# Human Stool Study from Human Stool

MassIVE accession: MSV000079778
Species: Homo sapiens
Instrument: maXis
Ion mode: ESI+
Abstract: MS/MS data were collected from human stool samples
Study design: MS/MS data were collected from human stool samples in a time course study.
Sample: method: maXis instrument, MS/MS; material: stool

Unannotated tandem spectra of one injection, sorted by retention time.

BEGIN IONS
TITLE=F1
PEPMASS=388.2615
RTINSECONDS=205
120.082 206
121.084 189
129.106 208
131.055 184
133.089 999
134.063 189
157.066 182
170.085 218
171.118 290
173.131 182
177.114 842
189.129 180
204.112 182
205.097 777
240.136 163
270.083 167
289.122 196
302.133 201
325.140 184
356.158 160
371.235 418
386.119 162
END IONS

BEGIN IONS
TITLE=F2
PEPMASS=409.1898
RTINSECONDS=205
120.083 188
129.104 302
136.079 240
146.061 109
165.070 126
171.111 129
173.132 109
188.078 123
205.102 117
233.075 128
248.135 109
262.096 107
274.146 121
281.169 124
284.177 123
285.138 161
309.131 117
349.189 310
366.138 121
391.131 135
407.196 999
409.188 889
END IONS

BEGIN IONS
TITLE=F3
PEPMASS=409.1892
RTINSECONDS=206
110.074 142
120.084 227
128.108 126
132.086 151
136.078 210
162.060 98
164.077 98
166.097 104
167.082 94
171.117 104
173.130 101
193.102 107
205.104 105
227.087 98
227.116 136
289.163 136
318.173 106
349.195 94
350.195 121
351.196 109
407.197 693
409.191 999
END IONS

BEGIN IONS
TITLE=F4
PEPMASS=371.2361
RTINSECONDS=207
110.073 155
120.081 78
129.066 91
129.103 105
132.105 96
133.089 999
134.090 69
159.095 81
169.136 81
177.117 308
180.086 70
196.149 89
197.132 149
205.101 84
214.111 73
214.160 65
215.143 72
234.138 75
239.162 62
271.066 64
274.105 86
327.207 69
END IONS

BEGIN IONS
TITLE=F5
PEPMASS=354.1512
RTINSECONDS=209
110.070 217
119.053 227
122.061 411
129.105 303
130.067 634
134.062 556
136.077 673
150.059 999
152.073 817
159.095 480
159.114 220
163.091 434
164.078 216
193.099 216
207.081 360
225.093 632
249.105 285
263.121 256
267.120 383
275.123 274
280.123 328
281.133 527
END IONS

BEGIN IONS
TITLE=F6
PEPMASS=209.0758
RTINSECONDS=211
108.047 557
109.051 136
110.066 124
112.088 90
117.059 88
123.062 97
136.042 999
137.044 168
139.059 89
145.068 88
148.101 143
150.105 90
154.070 145
155.043 97
159.076 110
165.015 94
174.010 106
175.044 93
181.079 143
192.069 421
193.038 109
193.073 173
END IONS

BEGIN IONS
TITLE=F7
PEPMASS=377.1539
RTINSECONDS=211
110.073 40
111.047 50
120.082 61
123.092 42
129.105 43
130.091 61
136.078 59
172.091 161
173.097 63
184.110 62
200.085 40
200.112 44
201.124 47
216.080 149
233.168 62
233.190 41
243.093 999
244.097 174
261.110 44
277.124 43
359.138 70
377.154 309
END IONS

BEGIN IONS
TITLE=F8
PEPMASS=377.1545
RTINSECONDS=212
120.082 84
130.066 70
136.076 96
147.094 59
159.089 56
169.100 53
172.093 348
172.118 51
173.095 105
187.109 56
191.108 53
198.072 205
200.090 113
216.082 102
233.174 70
243.093 999
244.096 115
253.096 58
285.099 52
316.133 60
359.146 106
377.155 338
END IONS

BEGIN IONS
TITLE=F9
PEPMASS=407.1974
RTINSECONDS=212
110.073 74
119.052 39
120.081 56
129.103 43
136.077 60
143.081 48
143.121 38
146.062 64
159.095 41
165.063 64
170.064 53
187.070 40
201.128 40
253.120 44
290.082 39
349.191 317
350.198 48
351.199 40
390.221 43
391.135 61
405.211 59
407.198 999
END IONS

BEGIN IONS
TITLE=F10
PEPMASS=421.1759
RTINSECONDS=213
104.049 96
116.072 105
120.082 166
136.078 134
142.104 95
175.039 103
182.107 95
185.168 109
207.066 104
210.084 120
214.126 91
251.151 93
296.098 91
297.154 106
305.163 185
313.128 105
327.155 105
355.168 117
363.171 431
364.173 201
419.188 94
421.177 999
END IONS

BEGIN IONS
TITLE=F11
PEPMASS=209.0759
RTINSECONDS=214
98.949 105
107.048 160
108.046 599
110.065 151
115.056 101
133.080 121
136.043 999
136.077 142
137.044 158
139.060 105
144.084 102
145.073 96
149.019 127
154.064 208
155.028 116
161.066 113
162.119 107
164.077 191
165.107 140
181.080 357
192.067 411
196.094 102
END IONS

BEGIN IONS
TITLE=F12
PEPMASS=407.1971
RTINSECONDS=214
103.058 52
108.049 53
120.084 77
127.089 50
129.104 70
136.080 140
143.118 48
154.058 48
159.092 57
165.059 47
166.084 49
172.121 45
192.076 45
196.110 48
221.130 50
243.085 56
345.153 50
349.190 307
350.192 73
391.190 53
405.208 50
407.197 999
END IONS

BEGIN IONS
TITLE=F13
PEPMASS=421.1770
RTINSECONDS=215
110.069 80
120.083 141
129.107 150
130.055 101
136.077 144
170.117 92
173.130 81
187.076 96
189.099 107
190.073 86
217.102 88
219.074 84
236.069 88
265.075 117
268.143 102
271.070 117
305.156 110
363.170 479
364.168 128
375.187 100
382.128 86
421.177 999
END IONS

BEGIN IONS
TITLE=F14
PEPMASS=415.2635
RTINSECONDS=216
99.056 118
120.082 195
123.046 93
129.104 208
133.088 999
143.119 157
147.124 112
165.112 99
171.118 174
177.116 308
178.122 138
183.119 97
192.099 92
193.141 97
197.132 133
207.117 171
229.123 137
254.122 99
256.076 94
290.138 142
349.186 99
413.188 131
END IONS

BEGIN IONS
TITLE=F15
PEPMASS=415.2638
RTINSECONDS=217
89.060 46
103.044 51
110.072 60
133.089 999
134.093 121
136.079 65
143.120 50
147.114 77
150.060 66
158.088 61
175.103 78
177.116 536
178.120 120
185.130 47
187.082 58
195.128 46
196.067 51
215.146 87
223.112 68
239.148 57
240.139 64
290.147 57
END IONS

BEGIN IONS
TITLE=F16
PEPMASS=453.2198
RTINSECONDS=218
120.083 224
129.104 117
138.060 101
141.069 92
152.109 91
163.050 92
182.123 83
192.110 83
203.083 92
212.120 83
224.107 88
229.102 85
235.115 146
240.104 137
246.195 83
251.182 91
285.160 80
325.180 88
393.221 83
409.180 110
451.225 247
453.218 999
END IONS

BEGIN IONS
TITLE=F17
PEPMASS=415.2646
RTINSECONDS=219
89.061 48
120.083 72
129.106 47
131.072 67
133.089 999
134.092 105
136.078 66
157.062 39
159.117 37
177.116 455
178.119 60
185.163 44
202.102 38
215.141 55
221.143 68
227.072 36
227.114 62
234.090 36
239.154 92
283.189 48
291.164 39
327.212 63
END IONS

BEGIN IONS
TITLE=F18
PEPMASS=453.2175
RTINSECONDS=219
120.084 232
136.077 123
166.090 79
176.073 60
182.121 69
183.018 61
183.086 67
183.120 87
193.108 68
204.047 59
212.137 58
215.143 58
216.104 86
227.107 76
244.141 60
267.092 73
281.127 60
393.217 82
394.163 61
409.184 113
451.225 234
453.219 999
END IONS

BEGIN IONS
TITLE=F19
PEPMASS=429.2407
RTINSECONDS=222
103.043 355
120.083 474
127.041 182
129.104 236
131.071 170
133.089 999
136.077 357
155.084 169
173.134 209
175.097 348
177.115 492
186.086 184
199.073 197
212.142 171
215.146 358
229.160 360
232.106 182
283.149 178
371.235 175
384.206 173
397.179 202
415.259 336
END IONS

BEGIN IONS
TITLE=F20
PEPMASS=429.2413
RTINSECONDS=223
103.041 174
112.086 166
115.086 139
120.084 317
129.105 331
133.090 999
136.077 224
152.082 163
158.089 178
177.115 778
181.054 152
183.077 154
201.061 142
212.103 142
214.120 146
215.145 152
217.117 185
221.139 147
237.124 193
337.153 160
415.263 196
427.170 155
END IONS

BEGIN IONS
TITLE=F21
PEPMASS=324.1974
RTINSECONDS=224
110.075 138
121.079 201
129.104 137
135.094 148
156.076 145
163.090 921
164.120 104
180.100 108
181.101 999
182.103 118
199.101 143
203.044 148
203.074 114
204.071 149
219.151 114
261.166 149
263.064 118
263.140 125
272.135 113
284.100 115
306.187 145
308.140 107
END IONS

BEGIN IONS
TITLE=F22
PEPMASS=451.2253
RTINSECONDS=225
110.071 36
120.083 72
127.043 27
129.105 30
136.078 34
152.111 27
164.079 49
170.065 38
175.126 26
190.130 37
207.104 23
212.108 28
220.106 26
221.149 27
225.096 23
226.096 28
231.077 27
254.111 23
265.163 27
393.218 262
394.223 49
451.226 999
END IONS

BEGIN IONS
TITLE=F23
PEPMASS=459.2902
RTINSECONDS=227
123.048 154
129.106 286
133.088 999
134.093 246
136.080 273
147.117 190
156.078 179
175.100 209
177.116 512
178.116 155
182.048 139
182.129 166
185.167 144
197.135 195
209.091 144
216.103 166
222.076 150
232.095 152
242.158 144
249.125 140
283.151 183
305.098 150
END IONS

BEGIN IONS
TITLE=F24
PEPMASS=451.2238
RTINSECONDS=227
120.082 33
136.078 68
148.067 38
157.142 42
159.079 35
159.116 33
162.066 29
186.131 29
188.111 30
205.097 36
220.069 34
238.083 32
259.091 29
263.109 31
298.138 31
336.143 29
393.219 307
394.225 37
394.270 31
430.176 30
448.187 38
451.225 999
END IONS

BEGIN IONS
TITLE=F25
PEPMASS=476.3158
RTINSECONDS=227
110.065 164
120.080 204
129.103 238
133.088 999
135.117 180
139.126 180
149.072 187
156.104 160
157.140 188
158.092 198
166.089 166
171.119 209
177.114 455
181.061 200
185.173 206
223.113 177
247.112 180
288.136 164
296.141 182
300.123 187
320.127 169
456.180 172
END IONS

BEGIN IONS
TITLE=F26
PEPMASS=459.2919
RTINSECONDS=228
107.050 49
129.106 44
130.089 76
131.075 63
133.090 999
134.093 64
136.078 117
143.119 47
154.058 60
166.092 44
167.096 50
173.131 45
174.133 53
175.109 60
177.116 537
178.122 72
221.142 55
249.116 50
265.130 46
327.209 44
415.262 47
459.288 53
END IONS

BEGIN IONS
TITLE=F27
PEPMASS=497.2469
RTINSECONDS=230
110.075 59
129.104 64
136.078 91
143.063 57
143.119 106
153.025 73
167.086 68
187.111 69
215.138 65
229.160 56
230.069 63
257.969 56
263.132 84
266.155 77
294.160 86
303.112 82
351.169 62
409.182 58
453.205 100
480.182 57
495.258 205
497.245 999
END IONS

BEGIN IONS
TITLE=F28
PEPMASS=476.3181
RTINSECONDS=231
131.071 72
133.089 999
134.092 91
136.079 164
164.073 95
175.099 101
177.057 70
177.115 416
178.120 76
201.095 61
203.116 66
211.109 60
221.145 154
227.110 74
245.127 64
249.125 666
260.090 71
303.178 60
327.211 91
371.234 83
459.290 248
460.302 91
END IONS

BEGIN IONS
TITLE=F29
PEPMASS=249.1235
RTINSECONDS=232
100.992 227
119.005 98
124.995 112
126.046 91
139.055 400
145.021 916
148.116 95
161.068 624
163.031 622
174.074 113
181.043 144
183.082 275
187.032 95
189.048 999
190.048 92
205.098 320
207.058 586
225.071 116
227.109 316
233.075 681
234.076 177
249.122 242
END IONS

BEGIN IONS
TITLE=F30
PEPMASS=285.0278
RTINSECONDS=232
92.051 168
108.047 745
109.049 139
109.103 36
110.071 27
129.105 51
130.019 140
131.083 27
132.018 46
133.104 42
135.119 37
147.119 38
156.015 999
157.021 99
158.013 37
159.118 33
173.138 36
182.117 35
191.147 27
193.126 33
195.115 36
233.161 39
END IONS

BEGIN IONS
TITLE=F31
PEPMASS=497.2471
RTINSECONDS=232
110.076 56
120.084 50
133.087 47
136.051 47
163.046 49
197.136 49
199.186 51
208.115 46
217.108 46
233.071 44
235.115 54
251.075 49
255.106 49
295.178 46
300.189 45
317.148 43
339.146 49
342.228 48
453.200 52
471.250 51
495.252 274
497.248 999
END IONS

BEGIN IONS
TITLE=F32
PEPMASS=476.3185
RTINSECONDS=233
120.081 115
129.107 129
133.089 999
134.094 266
136.078 106
165.057 94
173.134 92
177.117 547
178.119 98
188.087 78
205.105 105
206.104 86
221.144 186
227.111 183
231.065 76
249.125 768
270.151 100
284.092 78
339.172 74
415.260 81
416.242 74
459.290 201
END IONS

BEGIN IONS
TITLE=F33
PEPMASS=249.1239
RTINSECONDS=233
100.993 360
117.039 88
126.048 160
139.055 312
145.021 944
148.062 110
152.064 184
161.068 563
163.031 629
174.074 166
175.078 93
181.042 265
183.083 215
189.047 807
190.052 95
205.094 373
207.058 671
218.105 103
227.110 268
233.076 999
235.081 90
249.126 239
END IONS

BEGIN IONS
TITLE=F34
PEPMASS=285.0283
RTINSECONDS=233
92.052 173
93.057 25
105.072 28
108.047 915
109.051 108
129.072 25
129.104 36
130.019 126
132.017 44
133.109 24
145.105 25
147.122 30
156.015 999
157.018 100
158.010 55
165.073 23
173.077 24
173.136 24
219.049 33
233.156 25
239.184 23
285.026 30
END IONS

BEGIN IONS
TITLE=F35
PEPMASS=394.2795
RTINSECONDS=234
93.072 106
98.062 366
120.084 122
121.105 941
122.105 88
124.078 375
136.078 330
150.095 999
152.069 94
166.094 105
170.117 85
175.089 75
176.077 114
183.121 130
206.160 764
207.162 124
209.135 231
235.150 368
249.124 125
376.266 108
392.204 76
392.232 97
END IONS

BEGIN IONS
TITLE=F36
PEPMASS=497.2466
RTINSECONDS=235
120.083 54
136.082 68
137.062 49
157.100 46
175.076 57
178.086 48
187.108 54
199.111 46
201.124 51
221.101 50
235.111 48
249.136 47
286.121 45
321.131 61
365.912 54
437.248 204
438.253 65
442.182 45
453.208 45
486.278 49
495.252 919
497.248 999
END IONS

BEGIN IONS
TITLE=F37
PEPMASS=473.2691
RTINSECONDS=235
103.041 392
116.076 92
133.089 999
136.078 142
138.061 107
141.105 86
147.066 96
166.091 128
173.133 100
177.116 398
183.122 93
198.065 91
200.115 103
221.141 99
227.108 86
227.177 92
232.097 86
239.123 86
257.090 114
370.176 90
459.291 326
471.232 87
END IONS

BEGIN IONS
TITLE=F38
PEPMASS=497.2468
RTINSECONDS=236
110.073 84
116.069 61
120.081 63
136.080 57
156.082 46
183.152 42
188.080 47
213.053 48
217.113 46
218.123 52
223.159 52
227.112 48
237.127 43
239.097 42
309.088 43
351.098 54
419.236 55
437.245 382
438.247 83
453.210 51
495.253 999
497.247 726
END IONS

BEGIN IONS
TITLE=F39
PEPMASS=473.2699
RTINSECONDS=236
103.041 712
110.075 199
119.085 162
120.080 197
129.107 430
133.088 999
136.078 199
151.038 158
163.103 165
167.100 162
177.117 795
185.061 185
203.110 155
246.095 150
263.144 149
266.139 146
269.131 179
320.150 155
351.155 156
371.208 153
458.214 161
459.291 304
END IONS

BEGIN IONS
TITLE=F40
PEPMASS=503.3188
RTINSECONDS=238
102.059 95
120.085 79
122.062 73
130.055 70
131.072 83
133.089 999
134.089 86
135.093 83
136.075 127
173.097 106
173.134 96
175.102 102
177.115 649
184.113 71
195.124 72
197.135 104
221.143 95
231.105 70
237.136 72
267.158 73
325.242 73
501.285 83
END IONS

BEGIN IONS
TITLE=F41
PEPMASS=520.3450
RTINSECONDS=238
89.063 152
133.089 999
134.090 196
136.079 261
151.069 140
159.079 112
159.096 212
163.044 139
177.116 692
182.093 155
187.148 113
211.144 113
221.140 181
224.123 108
225.106 160
264.126 107
265.172 186
273.162 115
325.188 106
333.137 120
377.147 122
503.315 355
END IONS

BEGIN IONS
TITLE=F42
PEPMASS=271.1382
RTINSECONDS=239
100.995 288
126.044 187
139.053 356
145.020 611
152.062 169
161.069 549
163.033 484
170.099 169
174.077 172
181.043 216
183.082 555
187.030 239
189.049 691
196.087 295
205.096 446
207.060 605
227.107 223
233.074 999
249.125 385
251.086 360
252.092 198
271.137 663
END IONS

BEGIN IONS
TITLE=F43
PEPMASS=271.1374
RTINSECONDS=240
100.993 290
126.047 128
139.055 421
145.021 754
148.063 125
152.062 242
161.069 375
163.032 693
174.077 211
181.044 177
183.084 193
187.030 140
189.048 799
196.092 166
205.096 301
207.059 599
227.110 358
233.076 999
249.126 391
251.086 419
252.090 120
271.136 780
END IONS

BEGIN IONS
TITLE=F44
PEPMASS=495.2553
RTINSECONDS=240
110.075 56
111.047 70
119.053 77
120.083 124
121.069 51
129.109 65
133.065 50
163.141 56
183.086 49
201.125 49
203.072 49
221.144 71
233.178 58
253.114 60
283.100 78
397.183 53
408.155 142
409.156 61
435.172 50
437.244 220
438.249 54
495.254 999
END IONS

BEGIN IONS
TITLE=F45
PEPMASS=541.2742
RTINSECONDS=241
110.077 48
120.082 44
132.107 46
133.085 43
136.081 74
155.077 43
187.112 97
201.129 54
203.071 43
209.108 101
210.111 48
215.143 45
229.160 59
247.122 46
258.151 52
309.178 46
467.203 49
497.238 100
527.241 46
538.241 68
539.282 46
541.276 999
END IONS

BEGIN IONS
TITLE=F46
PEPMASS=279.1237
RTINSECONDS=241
116.966 410
120.083 221
132.959 279
134.980 267
138.037 999
146.041 193
147.042 243
160.048 269
160.995 361
164.076 167
176.993 214
179.005 504
182.066 244
183.070 165
187.012 221
203.007 214
204.080 156
205.022 836
222.085 217
231.038 240
233.056 157
249.047 593
END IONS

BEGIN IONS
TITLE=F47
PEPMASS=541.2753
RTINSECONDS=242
133.088 58
137.061 41
166.061 59
177.057 45
181.118 59
183.154 42
186.094 41
187.112 73
192.079 43
209.109 77
212.110 65
227.109 38
229.159 41
251.086 54
253.095 41
277.103 53
451.202 42
481.280 44
497.238 52
538.232 47
539.279 167
541.275 999
END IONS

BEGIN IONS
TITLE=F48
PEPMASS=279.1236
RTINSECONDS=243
100.969 241
110.070 190
116.966 901
120.082 282
135.035 246
136.076 203
138.036 702
139.038 361
147.040 634
158.975 190
158.994 231
160.050 246
160.992 728
176.988 271
177.992 252
179.003 572
181.058 216
205.020 999
206.025 233
222.020 329
231.040 246
249.046 564
END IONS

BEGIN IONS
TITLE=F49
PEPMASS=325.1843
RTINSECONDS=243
111.072 38
120.086 38
122.065 31
124.078 32
126.095 108
136.079 727
137.067 71
137.078 75
138.062 36
164.075 999
165.076 170
175.101 32
181.101 45
182.085 160
200.105 35
239.049 34
239.075 42
248.134 31
250.110 50
253.096 33
261.086 36
267.076 35
END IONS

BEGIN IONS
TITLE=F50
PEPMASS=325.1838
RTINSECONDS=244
120.082 73
124.078 50
126.094 88
134.063 35
136.079 578
137.026 55
137.064 110
137.082 126
138.092 58
150.093 40
162.092 56
164.075 999
165.078 126
181.107 41
182.086 204
182.123 41
183.071 40
200.093 50
221.064 50
250.115 49
263.129 53
308.154 46
END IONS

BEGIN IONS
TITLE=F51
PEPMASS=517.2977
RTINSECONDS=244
103.042 192
129.105 161
131.074 138
133.088 999
136.080 265
139.044 130
143.118 110
146.031 132
175.100 217
177.115 855
199.116 167
200.148 129
201.124 157
221.144 218
229.164 141
260.097 122
358.129 128
393.214 135
409.151 130
415.265 123
459.281 223
503.320 472
END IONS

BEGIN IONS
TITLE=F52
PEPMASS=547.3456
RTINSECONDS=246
102.056 172
120.085 190
124.073 169
133.089 999
134.091 176
136.078 268
137.084 224
174.081 169
175.099 170
177.117 816
200.102 176
201.104 169
213.071 213
215.149 167
229.150 213
233.107 211
273.138 188
293.148 296
320.165 177
511.197 185
527.268 202
545.277 188
END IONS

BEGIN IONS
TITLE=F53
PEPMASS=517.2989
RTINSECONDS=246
103.042 317
110.078 199
120.083 166
131.078 113
133.090 999
175.101 107
177.117 488
180.105 178
185.103 106
187.112 96
187.148 115
191.075 99
195.123 130
235.103 100
244.119 97
247.118 93
271.134 135
291.127 96
309.201 102
353.223 202
354.097 106
503.319 164
END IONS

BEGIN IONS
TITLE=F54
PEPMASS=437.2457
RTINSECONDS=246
120.086 144
127.054 105
129.105 90
141.062 87
144.067 94
147.046 97
153.050 96
153.109 95
171.118 87
173.131 97
183.114 88
215.150 88
217.147 99
227.117 95
229.161 108
242.121 94
259.115 87
260.105 89
311.135 91
349.136 99
422.197 102
437.246 999
END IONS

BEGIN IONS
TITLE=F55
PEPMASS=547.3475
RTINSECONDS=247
89.061 101
129.108 58
131.070 63
133.090 999
134.093 93
166.089 38
175.101 62
177.117 418
199.115 38
201.117 41
213.106 41
213.163 38
219.091 37
221.146 84
246.770 39
263.143 50
269.123 38
271.136 50
293.154 48
309.198 46
409.171 36
467.167 41
END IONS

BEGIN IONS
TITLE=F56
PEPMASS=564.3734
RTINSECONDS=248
110.074 215
113.047 161
133.090 988
134.093 178
175.104 258
177.117 999
178.120 159
180.106 232
183.150 189
199.104 157
206.085 180
221.145 312
234.139 161
245.090 173
290.115 164
291.152 181
293.141 170
327.211 161
402.169 169
448.222 169
517.164 156
547.350 434
END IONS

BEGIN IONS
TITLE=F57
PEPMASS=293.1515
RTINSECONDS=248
100.993 218
126.049 152
139.052 218
145.021 674
152.058 140
161.071 321
163.034 493
171.039 148
174.074 157
181.044 135
183.084 196
189.047 678
196.089 325
205.097 267
207.060 627
218.105 225
233.076 628
249.124 251
251.088 404
271.137 386
277.101 486
293.151 999
END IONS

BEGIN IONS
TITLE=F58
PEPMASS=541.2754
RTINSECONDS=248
102.056 56
120.085 65
130.068 62
136.082 113
165.056 53
203.109 57
215.145 52
217.125 53
218.100 53
227.130 65
229.158 57
242.156 54
245.121 75
295.062 64
341.115 60
383.196 58
438.168 64
481.275 331
482.280 98
539.212 52
539.279 999
541.275 462
END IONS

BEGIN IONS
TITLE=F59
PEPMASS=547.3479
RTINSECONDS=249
89.060 39
117.095 36
127.042 23
131.074 54
133.089 999
134.093 124
135.102 41
143.118 21
175.101 77
177.116 393
178.120 45
221.144 65
235.120 32
265.173 23
271.136 41
283.179 29
293.155 35
324.143 26
327.209 39
403.105 22
459.314 31
547.348 27
END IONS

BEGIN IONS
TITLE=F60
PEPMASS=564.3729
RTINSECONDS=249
129.107 78
133.089 999
134.094 138
135.095 72
136.080 102
173.129 75
175.101 79
176.107 67
177.118 541
191.130 78
194.124 72
219.155 73
221.144 230
235.124 65
239.161 65
265.174 74
293.150 188
362.178 76
459.296 95
473.149 67
547.348 228
548.346 68
END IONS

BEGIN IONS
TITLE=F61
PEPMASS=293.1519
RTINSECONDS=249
100.993 191
126.050 103
139.056 289
145.021 467
161.070 621
163.032 393
174.076 352
181.042 134
183.085 340
189.048 623
196.091 332
205.096 124
207.059 682
218.105 151
233.076 999
240.112 177
249.123 372
251.088 574
259.095 129
271.137 409
277.102 706
293.153 827
END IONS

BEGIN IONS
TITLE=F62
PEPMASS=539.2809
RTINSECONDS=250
114.106 65
120.086 78
136.079 80
154.095 50
157.138 69
170.063 65
171.119 78
173.060 48
180.105 62
181.055 54
201.130 70
215.139 69
216.139 68
229.159 76
281.153 52
287.166 47
345.143 52
468.253 66
481.271 129
493.200 51
509.301 61
539.282 999
END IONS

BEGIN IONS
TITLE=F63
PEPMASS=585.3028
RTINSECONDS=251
133.090 53
137.083 46
139.041 43
166.087 60
173.088 38
179.042 53
180.106 73
181.099 64
182.082 46
229.167 42
238.115 46
299.102 41
308.166 50
309.096 57
315.185 41
321.133 41
326.178 43
498.236 44
541.268 41
542.258 46
583.306 248
585.304 999
END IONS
